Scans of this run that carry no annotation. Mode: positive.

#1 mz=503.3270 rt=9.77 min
# mass/charge  Relative
121.1063  9
130.0540  16
134.0392  8
141.1148  10
154.1698  11
165.0600  13
173.1358  13
183.1162  9
185.1748  16
199.1895  16
201.1284  34
203.1094  12
204.1148  9
227.1827  27
229.1202  9
251.0904  19
281.2333  9
291.1772  17
309.1819  18
309.2016  10
324.2251  19
328.1896  29
389.2527  406
390.2526  73
441.3227  157
442.3232  27
459.3334  192
460.3408  49
485.3130  106
486.3211  23
487.3124  9
503.3237  999

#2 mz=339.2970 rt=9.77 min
# mass/charge  Relative
65.0424  45
67.0572  267
68.0631  151
69.0743  459
77.0438  224
78.0466  82
79.0580  561
80.0626  103
81.0730  802
82.0693  82
83.0874  165
91.0587  402
92.0572  204
93.0725  737
94.0781  101
95.0894  999
96.0925  45
97.0701  215
97.1013  312
98.1081  45
99.0863  46
105.0733  67
107.0905  474
108.0929  109
109.1075  332
110.1084  74
111.1227  90
117.0719  42
121.1063  330
123.1207  93
125.1030  117
135.1196  171
141.0748  49
143.0945  109
152.0664  77
213.1703  72

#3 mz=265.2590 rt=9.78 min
# mass/charge  Relative
56.0590  43
67.0584  259
68.0591  59
69.0743  229
72.8765  50
77.0454  234
79.0579  974
80.0601  108
81.0742  999
81.1073  38
83.0884  285
85.0698  58
91.0582  456
93.0738  785
94.0765  109
95.0892  560
96.0949  60
97.0705  352
97.1021  141
97.1114  159
105.0739  100
107.0858  168
108.0870  55
109.1056  130
109.1385  46
111.0812  200
121.1041  132
125.1001  67
135.1222  268
155.0917  66
169.1124  46
192.0850  38
199.1550  38
200.7934  37
226.1649  39
253.1144  38

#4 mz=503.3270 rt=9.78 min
# mass/charge  Relative
84.0470  34
86.1002  130
91.0554  14
93.0721  10
95.0871  15
102.0578  21
132.1040  23
134.0364  24
135.0457  12
154.1632  21
165.0582  39
183.1167  19
199.1894  36
201.1332  17
203.1091  19
209.1958  10
227.1481  14
227.1801  16
267.2492  15
269.1921  14
280.2815  16
309.1859  19
328.1950  12
375.2243  28
389.2549  399
390.2584  100
391.2717  14
397.8470  10
441.3227  162
442.3213  27
459.3373  210
460.3392  72
461.3420  13
485.3159  102
486.3129  34
503.3255  999

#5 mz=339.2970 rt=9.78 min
# mass/charge  Relative
55.0586  34
67.0590  169
69.0734  327
71.0891  56
77.0369  54
77.0446  93
79.0589  407
80.0594  32
81.0747  528
83.0442  49
83.0555  53
83.0896  368
91.0581  301
92.0605  100
93.0743  816
95.0891  999
96.0910  43
97.0698  105
97.1054  289
98.1070  34
99.0960  150
100.0808  63
105.0674  77
107.0886  326
108.0918  43
109.1071  260
111.0874  165
111.1187  78
121.1072  406
122.1120  77
125.0983  34
135.1226  256
136.1210  98
143.0885  42
146.0879  58
149.1497  33

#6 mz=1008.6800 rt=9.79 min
# mass/charge  Relative
86.1002  639
199.1872  787
201.1292  486
227.1822  999
229.1241  478
245.1936  273
283.2082  173
285.1547  112
296.2050  147
314.1792  193
314.2314  112
324.2242  763
325.2304  103
328.1996  395
338.2416  346
342.2083  249
342.2333  858
343.2340  122
356.2522  300
360.2222  130
381.2542  110
395.2755  173
427.2674  239
437.3101  354
441.2826  433
442.2795  132
451.3253  133
455.3170  572
469.3416  236
550.4000  142
554.4038  135
568.3996  263
667.4734  122
671.4551  116
685.4657  354
686.4749  107

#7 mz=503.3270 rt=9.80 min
# mass/charge  Relative
81.0711  12
83.0521  14
84.0448  91
86.0991  103
105.0725  20
109.1042  36
120.9870  10
131.0878  21
134.0362  31
183.1136  19
197.1374  12
199.1879  16
200.1863  16
201.0925  13
201.1293  37
212.1786  26
227.1786  28
228.1450  12
269.1692  11
294.2828  10
301.1720  11
309.1900  84
344.0194  18
376.0622  25
389.2552  427
389.2975  38
390.2547  91
391.2823  14
441.3272  156
442.3260  55
459.3340  142
460.3369  75
485.3214  73
485.3733  12
486.3130  44
503.3247  999

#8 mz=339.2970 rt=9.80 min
# mass/charge  Relative
57.0741  71
65.0426  56
67.0572  111
69.0733  359
70.0767  28
77.0428  230
79.0581  580
80.0634  40
81.0737  519
82.0738  124
83.0487  28
83.0895  569
91.0584  331
93.0738  830
94.0778  54
95.0891  999
96.0956  51
97.0700  136
97.1037  332
98.0686  28
103.0569  27
105.0735  54
107.0885  388
108.0956  64
109.1058  304
111.0863  82
111.1219  34
121.1060  481
122.1121  45
133.1065  61
135.1222  210
136.1250  44
142.0823  32
149.1424  48
278.1904  25
339.2956  27

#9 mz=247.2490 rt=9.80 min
# mass/charge  Relative
55.0513  28
67.0581  174
69.0779  48
77.0181  24
77.0414  429
79.0587  888
80.0602  44
81.0717  305
82.0795  54
83.0643  70
91.0578  396
93.0729  999
93.9688  25
94.0793  145
95.0887  274
105.0755  113
106.0801  24
107.0882  208
109.1084  211
119.0928  28
121.1065  394
121.1429  35
122.1101  48
123.1182  35
124.0914  275
125.0937  47
135.1212  109
147.1166  39
149.0952  48
150.1407  23
191.0026  43
204.0739  31
205.2085  23
215.0914  34
216.1007  26
217.1147  29

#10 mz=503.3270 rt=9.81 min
# mass/charge  Relative
84.0408  73
86.0989  112
91.0593  18
102.0546  18
102.0621  33
105.0756  19
128.0705  25
130.0525  17
133.1037  17
199.1896  27
201.1290  59
227.1731  31
229.1265  24
266.9945  20
291.1752  26
309.1738  25
309.1989  48
350.0887  33
351.1022  18
360.2365  29
361.2545  18
376.0667  19
389.2543  426
390.1181  28
390.2607  115
392.1064  26
404.1011  19
406.1437  16
441.3303  115
442.3247  44
459.3328  192
460.3450  65
485.3055  48
485.3332  74
486.3148  58
503.3243  999

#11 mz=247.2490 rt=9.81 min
# mass/charge  Relative
67.0587  357
77.0428  576
78.0476  73
79.0584  999
80.0622  144
80.1157  42
81.0727  301
83.0662  71
83.0924  48
91.0568  770
92.0630  139
93.0750  721
94.0789  42
95.0878  227
105.0740  169
106.0791  113
107.0669  181
107.0885  497
107.1087  70
108.0672  57
108.0910  53
109.1114  80
119.0889  44
121.1043  227
124.0912  376
124.1237  38
125.0874  47
125.0966  71
132.9056  39
135.1193  169
148.0920  113
149.1390  77
164.9914  39
182.1612  42
203.0718  44
204.0852  38

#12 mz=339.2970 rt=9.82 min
# mass/charge  Relative
67.0572  405
68.0642  32
69.0738  478
71.0895  47
77.0420  289
78.0447  29
79.0575  621
80.0587  94
81.0740  859
82.0756  43
82.0839  31
83.0889  452
84.0826  94
85.1045  28
91.0583  447
93.0742  697
94.0781  54
95.0888  999
96.0939  99
97.0683  381
97.1054  312
98.1099  32
99.0812  41
105.0716  56
107.0896  754
109.1060  301
110.1040  55
111.0841  45
116.9118  48
121.1057  605
123.1220  28
133.1052  29
135.1205  219
149.1397  93
154.0872  51
163.1542  37
